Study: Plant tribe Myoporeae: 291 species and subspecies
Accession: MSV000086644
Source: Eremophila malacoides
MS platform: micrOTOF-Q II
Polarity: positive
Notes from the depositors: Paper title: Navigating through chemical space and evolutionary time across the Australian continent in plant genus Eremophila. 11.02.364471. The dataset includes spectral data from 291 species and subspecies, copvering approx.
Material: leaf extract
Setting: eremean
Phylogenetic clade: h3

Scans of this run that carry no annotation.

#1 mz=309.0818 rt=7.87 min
strong (>30%): 163.038
medium (5-30%): 135.043 145.027 164.042

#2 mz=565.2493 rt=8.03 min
strong (>30%): 177.054
medium (5-30%): 145.031 178.054 209.152 227.165 321.097 339.102 339.136
weak (<5%): 109.106 128.108 191.099 322.103

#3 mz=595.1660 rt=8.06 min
strong (>30%): 163.038
medium (5-30%): 131.049 164.046 177.050 181.047 307.079 325.093
weak (<5%): 253.094

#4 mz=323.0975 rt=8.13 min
strong (>30%): 145.030 163.037 177.055
medium (5-30%): 83.047 117.032 146.035 149.057 178.056

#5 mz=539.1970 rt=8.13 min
strong (>30%): 151.076 169.085 177.057 191.069
medium (5-30%): 81.069 95.085 99.085 123.085 125.059 133.064 161.066 165.093 178.061 192.073 313.126 331.181
weak (<5%): 83.048 170.088 211.183 339.100 341.190 353.118

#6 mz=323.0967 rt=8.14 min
strong (>30%): 145.028 163.037 177.055
medium (5-30%): 89.038 117.037 146.025 149.059 178.057
weak (<5%): 161.087 177.123 179.068

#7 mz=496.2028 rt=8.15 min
strong (>30%): 151.075
medium (5-30%): 105.068 123.080 133.064 149.062 152.079 169.084
weak (<5%): 131.045 134.066 147.042 163.040

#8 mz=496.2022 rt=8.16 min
strong (>30%): 133.064 151.075
medium (5-30%): 105.069 123.080 131.047 149.059 152.076
weak (<5%): 169.084 177.053

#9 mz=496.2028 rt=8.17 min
strong (>30%): 151.076
medium (5-30%): 105.069 123.080 133.066 149.060 152.078 169.086
weak (<5%): 131.046

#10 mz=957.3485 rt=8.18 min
strong (>30%): 133.065 151.075
medium (5-30%): 123.081 134.068 152.079 169.087 313.128 314.129 317.136 331.138
weak (<5%): 317.179 332.140 479.196

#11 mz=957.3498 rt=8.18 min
strong (>30%): 133.065 151.074
medium (5-30%): 134.068 152.078 169.086 313.129 314.131 317.136 331.138

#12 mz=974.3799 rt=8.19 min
strong (>30%): 151.075 496.219
medium (5-30%): 133.067 169.089 313.133 317.141 331.146 479.190 497.230
weak (<5%): 480.192

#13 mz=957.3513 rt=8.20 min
strong (>30%): 133.065 151.075
medium (5-30%): 134.066 152.080 169.086 313.130 317.140 331.139

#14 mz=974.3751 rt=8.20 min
strong (>30%): 133.063 151.076 496.221
medium (5-30%): 313.131 317.138 331.138 479.193 497.222
weak (<5%): 169.087 498.218

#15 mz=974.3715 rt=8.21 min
strong (>30%): 133.065 151.075 496.217
medium (5-30%): 152.078 313.127 317.138 331.142 497.219
weak (<5%): 498.223

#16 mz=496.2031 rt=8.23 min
strong (>30%): 133.064 151.075
medium (5-30%): 105.070 123.080 149.061 152.080 169.089
weak (<5%): 131.047

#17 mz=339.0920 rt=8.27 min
strong (>30%): 145.029 177.053
medium (5-30%): 69.030 81.034 117.034 137.059 146.032 175.071 178.060 251.114 279.113
weak (<5%): 85.026 150.059 151.073 187.080 280.101

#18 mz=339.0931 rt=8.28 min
strong (>30%): 145.029 177.055
medium (5-30%): 69.033 81.034 85.027 117.035 121.070 133.062 137.057 178.054 187.073 191.073 251.102
weak (<5%): 109.033 161.058 179.055 199.069 232.077 279.092 292.116

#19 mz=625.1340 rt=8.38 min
strong (>30%): 177.054
medium (5-30%): 178.060 287.054 321.098 339.109 403.218
weak (<5%): 121.020

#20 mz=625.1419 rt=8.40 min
strong (>30%): 177.055
medium (5-30%): 147.041 148.050 151.074 178.057 195.095 201.089 283.077 287.056 309.116 321.091 339.108
weak (<5%): 317.061

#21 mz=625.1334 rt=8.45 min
strong (>30%): 147.044
medium (5-30%): 121.033 148.043 177.054 269.242 291.087 309.100 317.062 405.914
weak (<5%): 292.104 327.184

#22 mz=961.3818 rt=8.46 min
strong (>30%): 133.064 151.076
medium (5-30%): 134.075 152.082 169.086 295.118 313.128 314.129 319.160 331.141 481.210
weak (<5%): 105.069 123.079 170.091 299.144 464.198 782.519

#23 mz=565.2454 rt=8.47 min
strong (>30%): 177.055
medium (5-30%): 178.063 195.064 339.109
weak (<5%): 209.159 227.169

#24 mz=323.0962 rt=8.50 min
strong (>30%): 145.029 177.055
medium (5-30%): 117.032 137.059 163.037 178.058

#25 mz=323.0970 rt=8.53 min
strong (>30%): 177.054
medium (5-30%): 145.028 178.060
weak (<5%): 117.032

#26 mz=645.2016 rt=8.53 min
strong (>30%): 81.072 149.097 167.106 317.067
medium (5-30%): 121.101 139.113 145.052 150.101 168.113 177.059 293.139 311.148 312.152 318.063 329.162 330.163
weak (<5%): 237.076 294.139 323.113

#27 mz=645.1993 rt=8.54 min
strong (>30%): 149.096 167.106 317.066 329.161
medium (5-30%): 81.070 121.105 139.112 145.051 150.101 168.108 177.053 293.142 311.150 318.072 330.162
weak (<5%): 93.071

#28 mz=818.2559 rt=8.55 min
strong (>30%): 323.110
medium (5-30%): 177.059 305.104 306.105 324.115

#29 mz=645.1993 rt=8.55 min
strong (>30%): 81.070 149.096 167.107 311.149 317.065 329.159
medium (5-30%): 121.100 139.112 150.101 168.111 293.139 312.149 318.074 330.161
weak (<5%): 93.068

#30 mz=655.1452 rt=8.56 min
strong (>30%): 177.055
medium (5-30%): 178.059 317.064 321.095 339.105
weak (<5%): 318.073

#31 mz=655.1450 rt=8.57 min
strong (>30%): 177.055
medium (5-30%): 178.057 317.067 321.094 339.110

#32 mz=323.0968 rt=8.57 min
strong (>30%): 177.055
medium (5-30%): 145.028 178.060

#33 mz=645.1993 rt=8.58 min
strong (>30%): 149.097 167.106 317.067
medium (5-30%): 81.070 121.100 139.112 150.098 177.054 293.136 311.150 318.068 329.160 330.159
weak (<5%): 79.054 93.070 168.113 312.153

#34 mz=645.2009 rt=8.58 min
strong (>30%): 149.097 167.107 317.064
medium (5-30%): 81.069 121.102 150.097 168.113 177.051 293.140 311.146 312.155 318.070 329.158 330.166
weak (<5%): 139.115 237.072

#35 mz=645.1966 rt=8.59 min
strong (>30%): 149.095 167.106 317.065 329.160
medium (5-30%): 81.070 121.104 150.101 168.110 177.056 293.135 311.150 312.160 318.069
weak (<5%): 139.111 237.097 317.187

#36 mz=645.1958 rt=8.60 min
strong (>30%): 81.068 149.097 167.105 317.065 329.160
medium (5-30%): 121.107 127.037 139.108 150.098 168.108 177.055 293.140 311.147 312.148 318.072 319.066 330.151
weak (<5%): 93.069 237.065 255.105 632.699

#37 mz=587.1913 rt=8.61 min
strong (>30%): 177.054
medium (5-30%): 131.047 178.057 231.113 321.110 339.109
weak (<5%): 121.067 179.067 340.111

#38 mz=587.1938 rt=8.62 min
strong (>30%): 177.054
medium (5-30%): 131.047 178.055 231.102 321.098 339.107

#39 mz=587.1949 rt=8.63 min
strong (>30%): 177.054
medium (5-30%): 131.050 178.060 321.097 339.111 340.102
weak (<5%): 195.065

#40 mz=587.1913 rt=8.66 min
strong (>30%): 177.054
medium (5-30%): 131.051 178.058 321.088 339.100
weak (<5%): 231.100

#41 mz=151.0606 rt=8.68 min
strong (>30%): 107.048 108.057 123.080
medium (5-30%): 67.054 77.038 79.054 80.024 80.064 91.055 103.055 105.071 109.060 121.065 122.073 124.082
weak (<5%): 65.039 81.034

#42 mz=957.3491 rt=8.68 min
strong (>30%): 133.065 151.076
medium (5-30%): 134.068 152.078 169.087 311.110 313.127 317.140 331.139 479.186
weak (<5%): 123.077 332.132

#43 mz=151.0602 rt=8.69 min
strong (>30%): 79.054 107.049 108.056 123.080
medium (5-30%): 65.037 67.055 77.038 80.024 80.059 93.072 95.087 103.054 105.069 109.059 121.065 122.072 124.081
weak (<5%): 78.041 91.055 95.053

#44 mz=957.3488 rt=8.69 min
strong (>30%): 133.064 151.075
medium (5-30%): 134.068 152.078 169.085 313.127 317.139 331.137 479.190

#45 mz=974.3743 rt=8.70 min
strong (>30%): 133.065 151.075 479.190
medium (5-30%): 134.069 152.079 169.087 313.129 317.138 318.140 331.138 332.142 480.195 496.217 497.221

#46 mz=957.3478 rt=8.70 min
strong (>30%): 133.065 151.075
medium (5-30%): 134.068 152.078 169.085 313.128 317.137 331.138 479.192

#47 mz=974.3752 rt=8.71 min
strong (>30%): 133.065 151.075 479.191 496.214
medium (5-30%): 134.068 152.078 169.086 311.112 313.130 317.137 331.139 480.190 497.225
weak (<5%): 299.124 314.133

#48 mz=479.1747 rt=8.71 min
strong (>30%): 133.064 151.076
medium (5-30%): 95.085 105.069 123.086 131.052 152.081 169.080 169.116 313.116
weak (<5%): 96.080 107.049 125.063 149.062 163.037

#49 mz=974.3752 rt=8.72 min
strong (>30%): 133.065 151.075 479.191 496.218
medium (5-30%): 152.079 169.086 313.127 317.138 331.141 480.197 497.221
weak (<5%): 134.069 311.115 314.134 318.141

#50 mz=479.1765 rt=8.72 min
strong (>30%): 133.067 151.077
medium (5-30%): 95.088 105.044 105.069 123.081 131.046 134.064 149.060 149.130 152.077 169.088 221.111 325.144

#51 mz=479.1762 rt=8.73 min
strong (>30%): 133.065 151.074
medium (5-30%): 79.057 95.084 105.071 107.048 123.080 124.085 125.060 134.078 149.060 152.078 169.081 177.054 296.204
weak (<5%): 93.065 133.140

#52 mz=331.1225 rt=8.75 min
strong (>30%): 95.087 105.069 123.080 151.075 169.085
medium (5-30%): 69.034 71.049 79.056 81.034 81.069 85.029 91.055 93.070 99.039 106.070 107.089 109.064 127.041 128.037 131.044 133.066 152.078

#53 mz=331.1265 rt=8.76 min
strong (>30%): 95.085 105.071 109.065 123.081 151.074
medium (5-30%): 69.036 81.031 81.071 85.028 91.054 96.089 99.044 106.072 107.086 110.078 121.063 124.084 127.036 133.064 140.081 152.076 169.083

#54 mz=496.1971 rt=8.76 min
strong (>30%): 133.065 151.076
medium (5-30%): 105.070 123.079 149.057 152.079 163.038 169.085

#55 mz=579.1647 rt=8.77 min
strong (>30%): 147.044
medium (5-30%): 131.047 148.044 165.055 253.082 291.082 309.104

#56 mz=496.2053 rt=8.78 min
strong (>30%): 133.064 151.076
medium (5-30%): 95.086 105.070 123.081 152.076 163.038
weak (<5%): 134.066 149.059 169.086

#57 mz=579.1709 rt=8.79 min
strong (>30%): 147.044
medium (5-30%): 131.047 148.049 165.055 177.052 253.086 291.098 309.092
weak (<5%): 105.033

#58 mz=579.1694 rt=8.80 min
strong (>30%): 147.044
medium (5-30%): 131.049 148.047 165.053 291.082 309.097
weak (<5%): 253.082

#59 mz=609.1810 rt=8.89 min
strong (>30%): 177.055
medium (5-30%): 131.049 178.058 253.085 321.102 339.107

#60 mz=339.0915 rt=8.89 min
strong (>30%): 145.027 177.055
medium (5-30%): 69.035 81.034 85.028 109.027 117.035 137.060 146.032 147.032 161.056 164.068 178.054 191.069 251.107 296.116 321.090
weak (<5%): 219.082 259.079 279.105

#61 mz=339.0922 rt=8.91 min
strong (>30%): 177.055
medium (5-30%): 81.031 85.024 109.029 133.071 137.059 145.031 146.029 178.057 191.071 192.068 251.112 263.099
weak (<5%): 105.077 149.058 161.060 199.085 231.080 248.188 250.986 292.161

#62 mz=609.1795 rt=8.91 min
strong (>30%): 177.055
medium (5-30%): 131.049 178.058 321.096 339.107
weak (<5%): 253.085

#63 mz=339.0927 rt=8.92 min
strong (>30%): 145.027 177.057
medium (5-30%): 69.035 81.034 109.027 117.031 137.061 178.057 191.068 192.072 251.109
weak (<5%): 146.030 149.070 161.058 219.074 231.085 247.067 279.101 321.096
